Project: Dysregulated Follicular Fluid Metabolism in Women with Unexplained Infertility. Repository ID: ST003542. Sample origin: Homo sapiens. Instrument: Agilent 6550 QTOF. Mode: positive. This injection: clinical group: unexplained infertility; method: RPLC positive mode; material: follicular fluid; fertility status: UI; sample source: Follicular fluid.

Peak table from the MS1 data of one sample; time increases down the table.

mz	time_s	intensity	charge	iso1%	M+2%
203.0069	255	1.1e4	-	-	-
231.0376	255	1.1e4	-	-	-
851.2088	255	9.8e3	-	-	-
151.0730	255	7.1e3	-	-	-
149.0573	255	7.1e3	-	-	-
775.2285	255	6.9e3	-	-	-
450.1055	255	5.2e3	1	26	36
443.0051	255	5.1e3	-	-	-
178.0847	255	4.4e3	-	-	-
445.0022	255	3.4e3	-	-	-
413.0983	255	3.4e3	-	-	-
152.1050	255	3.3e3	-	-	-
356.0954	255	3.1e3	-	-	-
420.0631	255	3.1e3	-	-	-
137.0441	255	3.0e3	-	-	-
175.0147	255	2.5e3	-	-	-
133.0000	255	2.4e3	-	-	-
378.0734	255	2.1e3	-	-	-
402.0931	255	2.1e3	-	-	-
472.0037	255	1.8e3	-	-	-
509.1378	255	1.8e3	-	-	-
478.0203	255	1.6e3	-	-	-
456.1014	255	1.5e3	-	-	-
139.0362	255	1.4e3	-	-	-
383.9320	255	1.3e3	-	-	-
138.0896	259	3.5e3	-	-	-
112.1103	259	1.8e3	-	-	-
434.1283	259	1.4e3	-	-	-
150.0553	259	1.3e3	-	-	-
402.2067	263	8.8e3	1	23	-
360.1963	263	8.0e3	-	-	-
172.1301	267	1.2e4	-	-	-
199.1275	267	1.1e4	-	-	-
249.1518	267	9.1e3	-	-	-
182.1248	267	5.7e3	-	-	-
186.0711	267	5.0e3	-	-	-
313.1581	267	4.5e3	-	-	-
224.1255	267	4.0e3	-	-	-
171.0974	267	2.8e3	-	-	-
172.0039	267	2.1e3	-	-	-
200.0342	267	2.0e3	-	-	-
153.0741	270	7.4e3	-	-	-
215.1219	270	6.0e3	-	-	-
284.2013	270	5.5e3	-	-	-
168.0625	270	4.7e3	-	-	-
235.0923	270	4.7e3	-	-	-
256.1701	270	4.1e3	-	-	-
122.0582	270	3.9e3	-	-	-
311.1073	270	3.8e3	-	-	-
210.1105	270	2.2e3	-	-	-
197.1620	270	2.2e3	-	-	-
202.1019	270	2.0e3	-	-	-
235.0649	270	1.9e3	-	-	-
116.1042	274	1.1e4	-	-	-
153.0877	274	7.8e3	-	-	-
139.1095	274	7.0e3	-	-	-
316.1708	274	6.7e3	-	-	-
321.1472	274	5.6e3	-	-	-
201.0989	274	5.4e3	-	-	-
193.0819	274	5.4e3	-	-	-
274.1605	274	5.4e3	-	-	-
560.1064	274	5.1e3	-	-	-
277.1021	274	4.0e3	-	-	-
147.0876	274	3.8e3	-	-	-
217.0819	274	3.0e3	-	-	-
135.0439	274	2.8e3	-	-	-
404.2206	274	2.6e3	-	-	-
248.0546	277	1.0e4	-	-	-
223.0931	277	1.0e4	-	-	-
163.1179	277	9.7e3	-	-	-
289.1023	277	9.5e3	1	27	-
291.1910	277	9.0e3	-	-	-
193.1196	277	8.7e3	-	-	-
219.0979	277	8.5e3	-	-	-
167.1040	277	8.0e3	-	-	-
229.1015	277	8.0e3	-	-	-
227.1237	277	7.3e3	-	-	-
151.1091	277	7.1e3	-	-	-
197.1139	277	6.7e3	-	-	-
286.1601	277	5.6e3	-	-	-
239.1220	277	5.6e3	-	-	-
274.1927	277	5.4e3	-	-	-
281.1002	277	4.6e3	-	-	-
249.1071	277	4.6e3	-	-	-
276.1756	277	4.2e3	-	-	-
279.1176	277	3.3e3	-	-	-
213.1078	277	3.1e3	-	-	-
106.0662	277	2.6e3	-	-	-
213.1432	281	1.9e4	1	14	-
317.1584	281	1.6e4	-	-	-
223.1288	281	1.4e4	-	-	-
223.1485	281	1.0e4	-	-	-
404.2579	281	1.0e4	1	26	-
118.1203	281	9.3e3	-	-	-
251.1227	281	7.5e3	-	-	-
244.1145	281	6.0e3	-	-	-
192.1004	281	4.0e3	-	-	-
263.0859	281	3.6e3	-	-	-
241.1412	281	3.0e3	-	-	-
222.1094	281	2.9e3	-	-	-
392.1870	281	2.7e3	-	-	-
265.1025	281	2.6e3	-	-	-
300.1764	281	2.5e3	-	-	-
336.1683	281	2.4e3	-	-	-
249.0730	281	2.4e3	-	-	-
137.1297	281	2.3e3	-	-	-
363.2112	285	9.1e3	-	-	-
333.1477	285	8.1e3	-	-	-
125.0937	285	7.8e3	-	-	-
295.1477	285	7.8e3	-	-	-
235.1758	285	6.3e3	-	-	-
212.1608	285	6.0e3	-	-	-
460.2112	285	4.9e3	-	-	-
207.0982	285	4.7e3	-	-	-
175.0925	285	4.7e3	-	-	-
127.0730	285	4.5e3	-	-	-
319.1141	285	4.3e3	-	-	-
318.1845	285	4.0e3	-	-	-
201.1568	285	3.9e3	-	-	-
169.1223	285	3.5e3	-	-	-
297.1269	285	3.0e3	-	-	-
199.0716	285	2.7e3	-	-	-
144.1358	285	2.5e3	-	-	-
288.1762	289	1.8e4	-	-	-
368.2014	289	1.1e4	1	28	-
112.0455	289	8.9e3	-	-	-
169.0829	289	7.5e3	-	-	-
268.1500	289	7.4e3	-	-	-
217.1313	289	7.0e3	-	-	-
334.1803	289	6.8e3	-	-	-
334.2166	289	5.7e3	-	-	-
183.0982	289	5.7e3	-	-	-
154.0826	289	5.0e3	-	-	-
206.1718	289	5.0e3	-	-	-
376.1910	289	4.9e3	-	-	-
318.2219	289	4.6e3	-	-	-
406.2009	289	4.5e3	-	-	-
348.1619	289	4.5e3	-	-	-
353.1552	289	4.2e3	-	-	-
360.2319	289	4.1e3	-	-	-
278.1417	289	4.1e3	-	-	-
299.1079	289	3.9e3	-	-	-
378.1714	289	3.8e3	-	-	-
323.1428	289	3.6e3	-	-	-
131.0673	289	3.6e3	-	-	-
263.1568	289	3.5e3	-	-	-
332.1660	289	3.5e3	-	-	-
260.1814	289	3.4e3	-	-	-
336.2323	289	3.4e3	-	-	-
106.0839	289	3.0e3	-	-	-
209.0760	289	2.8e3	-	-	-
349.1573	289	2.8e3	-	-	-
291.1524	289	2.8e3	-	-	-
304.2063	289	2.6e3	-	-	-
269.0993	289	2.6e3	-	-	-
327.1749	289	2.1e3	-	-	-
344.2019	293	2.1e4	1	21	-
280.1503	293	2.0e4	-	-	-
257.0533	293	1.8e4	-	-	-
285.1286	293	1.5e4	1	18	-
346.1751	293	1.5e4	-	-	-
271.1140	293	1.5e4	1	16	-
320.1653	293	1.5e4	-	-	-
109.0631	293	1.4e4	-	-	-
348.2318	293	1.2e4	1	18	-
178.1197	293	1.1e4	-	-	-
253.1031	293	9.2e3	-	-	-
302.1112	293	8.2e3	-	-	-
352.1693	293	7.9e3	-	-	-
321.1655	293	6.9e3	-	-	-
331.1695	293	6.7e3	-	-	-
135.1141	293	6.6e3	-	-	-
171.1134	293	6.6e3	-	-	-
366.1872	293	6.6e3	-	-	-
303.1176	293	6.4e3	-	-	-
340.1701	293	6.2e3	-	-	-
320.2008	293	6.2e3	-	-	-
298.2178	293	5.9e3	-	-	-
225.1076	293	5.9e3	-	-	-
131.0486	293	5.3e3	-	-	-
368.0817	293	4.8e3	-	-	-
191.1403	293	4.7e3	-	-	-
270.1860	293	4.5e3	-	-	-
301.1596	293	4.4e3	-	-	-
297.1632	293	4.4e3	-	-	-
378.2060	293	4.4e3	-	-	-
189.1234	293	4.4e3	-	-	-
341.1772	293	4.3e3	-	-	-
394.2370	293	4.2e3	-	-	-
380.2208	293	4.1e3	-	-	-
153.1248	293	3.9e3	-	-	-
144.0550	293	3.9e3	-	-	-
299.1439	293	3.8e3	-	-	-
359.1050	293	3.8e3	-	-	-
382.1809	293	3.8e3	-	-	-
354.1858	293	3.8e3	-	-	-
263.1244	293	3.6e3	-	-	-
398.2102	293	3.5e3	-	-	-
265.1381	293	3.5e3	-	-	-
380.1875	293	3.4e3	-	-	-
320.2374	293	3.4e3	-	-	-
311.1786	293	3.4e3	-	-	-
337.1579	293	3.3e3	-	-	-
281.1323	293	3.3e3	-	-	-
353.1159	293	2.9e3	-	-	-
269.1699	293	2.7e3	-	-	-
141.0515	293	2.6e3	-	-	-
177.0307	293	2.5e3	-	-	-
285.1657	293	2.5e3	-	-	-
140.1060	293	2.4e3	-	-	-
396.1975	293	2.4e3	-	-	-
293.1684	293	2.2e3	-	-	-
381.1841	293	2.1e3	-	-	-
338.1908	296	2.1e4	-	-	-
325.1212	296	2.0e4	1	16	-
165.0870	296	1.7e4	-	-	-
172.1663	296	1.6e4	-	-	-
293.1336	296	1.5e4	1	20	-
108.0791	296	1.2e4	-	-	-
332.2016	296	1.1e4	1	29	-
141.0881	296	8.7e3	-	-	-
358.2048	296	7.9e3	-	-	-
107.0835	296	7.4e3	-	-	-
113.0574	296	7.3e3	-	-	-
125.0573	296	6.7e3	-	-	-
361.1572	296	6.2e3	-	-	-
147.0415	296	5.9e3	-	-	-
544.1116	296	5.1e3	-	-	-
355.1311	296	4.4e3	-	-	-
364.2225	296	4.4e3	-	-	-
369.1821	296	4.2e3	-	-	-
392.2579	296	4.2e3	-	-	-
279.1541	296	4.1e3	-	-	-
143.9962	296	4.0e3	-	-	-
101.0582	296	3.8e3	-	-	-
184.1285	296	3.6e3	-	-	-
288.1393	296	3.5e3	-	-	-
351.1734	296	3.0e3	-	-	-
375.1355	296	3.0e3	-	-	-
371.1614	296	2.9e3	-	-	-
392.2209	296	2.6e3	-	-	-
327.1347	296	2.5e3	-	-	-
110.1013	296	2.5e3	-	-	-
334.1207	296	2.4e3	-	-	-
370.1805	296	2.2e3	-	-	-
323.1799	296	1.9e3	-	-	-
273.1264	299	2.5e4	1	17	-
143.1152	299	2.3e4	-	-	-
314.1553	299	2.3e4	1	18	-
238.1355	299	9.0e3	-	-	-
199.1532	299	7.7e3	-	-	-
244.2227	299	7.3e3	-	-	-
271.1485	299	6.5e3	-	-	-
301.1222	299	6.1e3	-	-	-
142.1200	299	5.7e3	-	-	-
244.1502	299	5.0e3	-	-	-
310.1233	299	4.1e3	-	-	-
309.1607	299	3.8e3	-	-	-
343.1327	299	3.8e3	-	-	-
156.1352	299	3.6e3	-	-	-
383.1262	299	3.1e3	-	-	-
283.1131	299	2.7e3	-	-	-
193.0969	299	2.7e3	-	-	-
326.1905	299	2.6e3	-	-	-
149.0205	302	1.5e4	-	-	-
245.0749	302	1.3e4	-	-	-
390.2428	302	1.2e4	-	-	-
177.0519	302	1.1e4	-	-	-
133.0835	302	8.6e3	-	-	-
323.1061	302	5.5e3	-	-	-
287.1047	302	5.3e3	-	-	-
178.0827	302	4.6e3	-	-	-
182.1151	302	4.3e3	-	-	-
161.0584	302	4.3e3	-	-	-
236.1968	302	4.1e3	-	-	-
635.2737	302	3.8e3	-	-	-
258.1657	305	1.6e4	-	-	-
477.3026	305	1.6e4	-	-	-
169.1299	305	5.8e3	-	-	-
490.2575	305	5.4e3	-	-	-
151.1453	305	5.4e3	-	-	-
167.1400	305	3.0e3	-	-	-
128.0207	305	2.1e3	-	-	-
267.1761	308	2.2e4	1	16	-
821.1178	308	1.3e4	-	-	-
195.1345	308	1.2e4	-	-	-
146.1148	308	5.3e3	-	-	-
124.0370	308	4.6e3	-	-	-
175.0721	308	4.5e3	-	-	-
312.2331	308	4.2e3	-	-	-
728.1960	308	4.1e3	-	-	-
377.1734	308	3.9e3	-	-	-
186.0591	308	3.7e3	-	-	-
220.1418	308	3.3e3	-	-	-
147.0985	308	3.0e3	-	-	-
103.0736	308	2.5e3	-	-	-
206.0634	308	2.4e3	-	-	-
823.0674	312	2.1e4	1	36	-
168.0085	312	1.6e4	-	-	-
170.0785	312	1.5e4	-	-	-
109.0498	312	1.4e4	-	-	-
194.0784	312	1.2e4	-	-	-
712.2018	312	1.2e4	1	38	-
859.0436	312	1.1e4	1	38	72
238.0472	312	1.0e4	-	-	-
167.0006	312	1.0e4	-	-	-
621.1161	312	9.3e3	-	-	-
468.0283	312	9.2e3	-	-	-
198.0548	312	7.9e3	-	-	-
125.0451	312	6.4e3	-	-	-
156.0084	312	5.9e3	-	-	-
388.0486	312	5.6e3	-	-	-
857.0439	312	5.5e3	-	-	-
295.1113	312	5.3e3	-	-	-
125.9980	312	5.1e3	-	-	-
457.9997	312	5.1e3	-	-	-
154.0301	312	5.0e3	-	-	-
170.0238	312	4.1e3	-	-	-
444.0315	312	3.8e3	-	-	-
464.0162	312	3.5e3	-	-	-
240.0651	312	3.1e3	-	-	-
442.0218	312	3.0e3	-	-	-
150.0527	312	2.9e3	-	-	-
139.0069	312	2.6e3	-	-	-
150.0895	312	2.6e3	-	-	-
383.1974	312	2.2e3	-	-	-
255.1554	314	1.7e4	1	18	-
298.1840	314	8.4e3	-	-	-
241.1050	314	6.6e3	-	-	-
250.1972	314	6.3e3	-	-	-
251.1811	314	4.0e3	-	-	-
135.0521	314	3.6e3	-	-	-
201.1238	318	1.9e4	-	-	-
380.0999	318	1.9e4	1	22	-
388.2635	318	1.5e4	-	-	-
407.1842	318	6.9e3	-	-	-
186.1086	318	5.7e3	-	-	-
315.2199	318	4.2e3	-	-	-
193.0947	318	4.0e3	-	-	-
314.2126	321	1.7e4	-	-	-
271.1281	321	1.5e4	1	21	-
281.1906	321	1.1e4	-	-	-
128.1049	321	1.0e4	-	-	-
125.0944	321	9.0e3	-	-	-
342.2427	321	6.7e3	-	-	-
792.2264	321	4.3e3	-	-	-
365.1882	321	3.8e3	-	-	-
270.0572	321	3.3e3	-	-	-
422.2301	321	3.3e3	-	-	-
239.1585	321	3.1e3	-	-	-
267.1536	321	2.9e3	-	-	-
394.2016	321	2.8e3	-	-	-
173.1300	321	2.7e3	-	-	-
297.1275	321	2.7e3	-	-	-
333.0992	324	1.9e4	-	-	-
333.1476	324	1.4e4	-	-	-
214.0494	324	1.3e4	-	-	-
324.1755	324	1.1e4	-	-	-
226.1764	324	1.1e4	-	-	-
533.2989	324	9.7e3	-	-	-
232.0616	324	8.6e3	-	-	-
345.1251	324	7.9e3	-	-	-
375.2104	324	6.9e3	-	-	-
339.1914	324	6.5e3	-	-	-
277.1035	324	6.0e3	-	-	-
137.0573	324	5.6e3	-	-	-
357.2006	324	5.2e3	-	-	-
295.1744	324	5.0e3	-	-	-
382.2157	324	4.2e3	-	-	-
198.1815	324	3.7e3	-	-	-
360.1970	324	3.2e3	-	-	-
284.1804	324	3.1e3	-	-	-
285.1062	324	3.0e3	-	-	-
123.1145	327	2.5e4	-	-	-
304.2066	327	2.2e4	1	31	-
304.1719	327	2.1e4	-	-	-
315.1167	327	2.0e4	1	21	-
121.0989	327	1.8e4	-	-	-
339.1368	327	1.8e4	1	16	-
149.0933	327	1.7e4	-	-	-
362.2120	327	1.5e4	1	23	-
424.2994	327	1.5e4	-	-	-
259.1605	327	1.5e4	-	-	-
231.1304	327	1.4e4	-	-	-
236.0853	327	1.4e4	-	-	-
214.1037	327	1.3e4	-	-	-
285.1989	327	9.3e3	-	-	-
265.1840	327	7.2e3	-	-	-
271.1780	327	4.9e3	-	-	-
230.0702	327	4.8e3	-	-	-
214.1765	327	4.2e3	-	-	-
365.1519	327	3.9e3	-	-	-
174.1819	327	3.5e3	-	-	-
149.1295	327	2.6e3	-	-	-
287.1433	330	2.4e4	1	18	-
328.2272	330	2.2e4	-	-	-
102.0896	330	2.1e4	-	-	-
179.1032	330	1.8e4	-	-	-
167.0682	330	1.3e4	-	-	-
343.1102	330	1.2e4	1	30	-
